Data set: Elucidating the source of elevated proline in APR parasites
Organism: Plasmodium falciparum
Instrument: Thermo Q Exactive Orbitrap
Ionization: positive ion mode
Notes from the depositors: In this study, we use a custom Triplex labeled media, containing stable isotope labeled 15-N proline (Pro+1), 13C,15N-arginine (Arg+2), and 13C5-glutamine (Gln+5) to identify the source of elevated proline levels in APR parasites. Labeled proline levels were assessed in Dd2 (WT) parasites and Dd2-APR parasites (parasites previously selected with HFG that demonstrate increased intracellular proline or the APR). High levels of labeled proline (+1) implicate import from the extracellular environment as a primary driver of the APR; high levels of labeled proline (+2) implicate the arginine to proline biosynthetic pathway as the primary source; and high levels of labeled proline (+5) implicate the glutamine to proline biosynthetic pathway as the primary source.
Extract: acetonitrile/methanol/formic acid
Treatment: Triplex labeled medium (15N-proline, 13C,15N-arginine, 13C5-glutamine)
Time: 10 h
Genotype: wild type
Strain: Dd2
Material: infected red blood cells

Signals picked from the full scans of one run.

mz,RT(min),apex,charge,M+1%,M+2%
142.948,8.96,2.9e5,-,-,-
285.894,8.96,2.6e5,-,-,-
110.522,8.96,2.0e5,-,-,-
289.889,8.97,2.0e5,-,-,-
164.930,8.98,3.0e5,-,-,-
250.178,8.99,2.2e5,-,-,-
186.113,9.01,2.3e5,-,-,-
118.066,9.01,1.1e6,-,-,-
154.967,9.01,2.2e5,-,-,-
223.989,9.02,3.2e5,-,-,-
290.913,9.02,2.5e5,-,-,-
213.960,9.02,2.4e5,-,-,-
200.973,9.02,2.4e5,-,-,-
195.994,9.02,2.2e5,-,-,-
319.162,9.06,2.1e5,-,-,-
138.996,9.08,1.3e6,-,-,-
110.071,9.08,7.7e5,-,-,-
185.991,9.09,5.4e5,-,-,-
164.009,9.10,6.3e5,-,-,-
120.966,9.10,3.0e5,-,-,-
277.062,9.10,3.7e5,-,-,-
376.228,9.10,3.5e5,-,-,-
276.102,9.10,3.1e5,-,-,-
397.207,9.10,2.3e5,-,-,-
279.155,9.11,1.5e6,1,12,-
261.088,9.11,9.7e5,-,-,-
274.104,9.13,8.1e5,1,11,-
239.106,9.13,1.2e6,1,12,5
71.062,9.13,2.2e5,-,-,-
177.093,9.14,4.7e5,-,-,-
515.226,9.14,3.0e5,1,31,-
269.161,9.14,2.9e5,-,-,-
77.038,9.14,4.0e5,-,-,-
110.071,9.15,1.6e6,-,-,-
138.996,9.15,1.4e6,-,-,-
177.096,9.15,6.9e5,-,-,-
136.062,9.15,5.3e5,1,11,-
71.062,9.15,4.2e5,-,-,-
564.051,9.15,3.7e5,-,-,-
232.083,9.15,2.1e5,-,-,-
